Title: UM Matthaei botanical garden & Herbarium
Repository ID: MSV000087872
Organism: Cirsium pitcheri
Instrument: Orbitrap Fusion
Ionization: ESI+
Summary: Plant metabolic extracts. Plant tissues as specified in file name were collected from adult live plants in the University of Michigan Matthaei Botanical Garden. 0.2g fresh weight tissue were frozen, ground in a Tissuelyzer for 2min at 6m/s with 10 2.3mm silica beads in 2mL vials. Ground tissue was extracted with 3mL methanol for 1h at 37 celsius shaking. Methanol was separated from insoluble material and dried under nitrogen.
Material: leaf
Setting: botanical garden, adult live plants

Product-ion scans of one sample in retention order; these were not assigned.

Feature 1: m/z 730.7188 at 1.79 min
major [50-100%]: 122.9247, 274.8733
moderate [10-50%]: 190.9120, 206.8860, 258.8994, 290.8474
minor [0-10%]: 242.9261, 342.8607, 358.8348, 410.8486, 426.8226

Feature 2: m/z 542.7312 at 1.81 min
major [50-100%]: 122.9248, 206.8858
moderate [10-50%]: 290.8466
minor [0-10%]: 58.9464, 82.9233, 268.7339, 334.9478, 373.2632, 396.0579, 431.3568, 491.4644, 536.1551

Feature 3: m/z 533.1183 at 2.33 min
major [50-100%]: 415.0918
moderate [10-50%]: 219.0179, 237.0294, 334.8866, 334.9270, 367.0709, 397.0804, 433.1036, 515.1081, 533.1188
minor [0-10%]: 253.0366, 337.0621, 385.0815, 423.4514

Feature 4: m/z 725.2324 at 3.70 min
major [50-100%]: 387.1326
moderate [10-50%]: 267.0908, 369.1226
minor [0-10%]: 147.0442, 196.2297, 225.0805, 243.0904, 334.8497, 334.8860, 425.1244, 538.1473, 725.2405

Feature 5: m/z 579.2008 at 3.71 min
major [50-100%]: 387.1323, 579.1999
moderate [10-50%]: 267.0901, 369.1217
minor [0-10%]: 116.9369, 149.9984, 216.8985, 225.0797, 302.9971, 430.3969, 553.4774

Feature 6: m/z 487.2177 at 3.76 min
major [50-100%]: 487.2153
moderate [10-50%]: 191.0815, 307.1290, 325.1393
minor [0-10%]: 50.9863, 58.0420, 81.0339, 88.8630, 283.0920, 335.0949, 362.2015, 402.0991

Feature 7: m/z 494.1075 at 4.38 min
major [50-100%]: 147.0440
minor [0-10%]: 119.0497, 148.0474, 219.0175, 303.0487, 330.1544, 334.0626, 347.0640, 377.0175, 419.0278, 485.0381

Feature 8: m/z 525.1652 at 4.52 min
major [50-100%]: 147.0441
moderate [10-50%]: 289.0526, 431.1587, 481.2415
minor [0-10%]: 148.0472, 353.0542, 389.1479, 413.1489, 421.2198, 457.1376, 485.0978, 489.2090, 503.1800, 507.2178

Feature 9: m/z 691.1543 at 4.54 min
major [50-100%]: 327.0750, 369.0854
moderate [10-50%]: 309.0643, 351.0750, 395.0638, 441.1054, 515.1219
minor [0-10%]: 147.0441, 207.0330, 335.0436, 353.0571, 465.1078, 483.1174, 647.1653

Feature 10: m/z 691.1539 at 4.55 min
major [50-100%]: 327.0752, 369.0850
moderate [10-50%]: 309.0648, 351.0744, 395.0659, 515.1264
minor [0-10%]: 252.0937, 263.0239, 327.1140, 335.0437, 395.3503, 441.1063, 483.1218, 541.1835

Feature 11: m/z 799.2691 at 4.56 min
major [50-100%]: 503.1801
moderate [10-50%]: 371.1373, 389.1483
minor [0-10%]: 799.2711

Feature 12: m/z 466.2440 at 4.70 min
major [50-100%]: 98.0969, 466.2438
moderate [10-50%]: 158.1178, 302.1598

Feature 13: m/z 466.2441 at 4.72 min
major [50-100%]: 98.0969, 466.2438
moderate [10-50%]: 158.1175, 302.1601

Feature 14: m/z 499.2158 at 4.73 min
major [50-100%]: 499.2134
moderate [10-50%]: 163.0389, 455.2252
minor [0-10%]: 109.0290, 233.1529, 251.1616, 253.0854, 271.0414, 279.0644, 301.0866, 319.0810, 365.1066, 413.2130, 481.2449

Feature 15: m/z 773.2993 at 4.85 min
major [50-100%]: 773.2980
moderate [10-50%]: 379.1356, 576.2174
minor [0-10%]: 127.8814, 189.0524, 293.3502, 365.1202, 366.1288, 370.1373, 388.7660, 413.1569, 415.1724, 471.1613, 747.4465

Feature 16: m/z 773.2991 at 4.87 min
major [50-100%]: 773.2974
moderate [10-50%]: 379.1359, 576.2159
minor [0-10%]: 189.0510, 194.1680, 222.0518, 235.2989, 327.1261, 398.2738, 415.1725, 471.1634, 516.0339, 553.2471, 638.0212

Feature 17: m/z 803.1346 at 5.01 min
major [50-100%]: 335.0434, 353.0541, 613.1237
moderate [10-50%]: 147.0436, 239.0219, 257.0330, 317.0651, 377.0535, 395.0659, 481.0837, 495.1306, 499.0907, 595.1135, 631.1329

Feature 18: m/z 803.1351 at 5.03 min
major [50-100%]: 335.0433, 353.0544
moderate [10-50%]: 239.0225, 257.0335, 263.0226, 317.0352, 377.0554, 395.0636, 481.0806, 499.0914, 595.1139, 613.1224
minor [0-10%]: 291.0533, 371.0652

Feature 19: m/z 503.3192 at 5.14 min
major [50-100%]: 503.3187
moderate [10-50%]: 459.1619
minor [0-10%]: 147.0443, 237.1856, 246.9897, 271.0419, 287.0375, 289.0481, 290.0566, 291.0587, 301.0881, 307.0127, 417.1545, 485.2282

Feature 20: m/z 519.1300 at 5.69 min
major [50-100%]: 231.0839, 519.1291
moderate [10-50%]: 97.0111, 287.0382, 289.0533, 299.0617, 475.1353
minor [0-10%]: 71.0499, 153.0699, 167.0556, 187.0582, 243.0473, 271.1304, 359.0273

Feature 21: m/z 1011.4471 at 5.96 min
major [50-100%]: 457.2111, 499.2216
moderate [10-50%]: 439.2010, 481.2112, 525.2014
minor [0-10%]: 261.0286, 337.1669, 475.2215, 480.2268, 522.2376, 541.2311, 543.2113, 881.4539, 923.4686

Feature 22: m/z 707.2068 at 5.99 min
major [50-100%]: 373.1537, 415.1641, 441.1435
moderate [10-50%]: 244.9972, 397.1537, 457.1743, 459.1548
minor [0-10%]: 173.0124, 219.0182, 355.1429, 391.1632, 471.1903, 525.1659, 707.2065

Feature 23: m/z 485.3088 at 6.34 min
major [50-100%]: 485.3084
moderate [10-50%]: 441.1521
minor [0-10%]: 127.0397, 178.0778, 179.0856, 219.1748, 227.0534, 237.1852, 287.0370, 289.0531, 301.0902, 399.1419, 423.1408, 467.1313

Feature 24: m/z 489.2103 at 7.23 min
major [50-100%]: 489.2091
moderate [10-50%]: 335.1358, 445.2190
minor [0-10%]: 82.9285, 145.8654, 241.1557, 243.0466, 257.0933, 285.7531, 287.0363, 289.0542, 289.3412, 403.2107, 423.8094

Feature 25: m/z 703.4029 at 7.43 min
major [50-100%]: 703.4016
moderate [10-50%]: 184.0730, 519.2933
minor [0-10%]: 135.0804, 200.1622, 335.2601, 402.3308, 425.1790, 538.9636, 592.8152, 621.0432, 634.5267

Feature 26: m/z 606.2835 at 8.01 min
major [50-100%]: 606.2835
moderate [10-50%]: 459.2176, 547.2704
minor [0-10%]: 460.2258, 505.2630, 519.2384, 531.2365, 546.2607, 574.2569, 578.2900, 591.2603

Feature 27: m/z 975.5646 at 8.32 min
major [50-100%]: 975.5643
moderate [10-50%]: 681.3455, 697.3404
minor [0-10%]: 347.0941, 405.1356, 519.2931, 535.2870, 813.5112

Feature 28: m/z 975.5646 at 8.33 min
major [50-100%]: 975.5645
moderate [10-50%]: 681.3458, 697.3401
minor [0-10%]: 335.2572, 347.0958, 365.1046, 405.1350, 519.2945, 535.2869, 813.5142

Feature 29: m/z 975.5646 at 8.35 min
major [50-100%]: 975.5640
moderate [10-50%]: 681.3456, 697.3411
minor [0-10%]: 347.0958, 405.1406, 519.2931, 535.2896, 813.5095
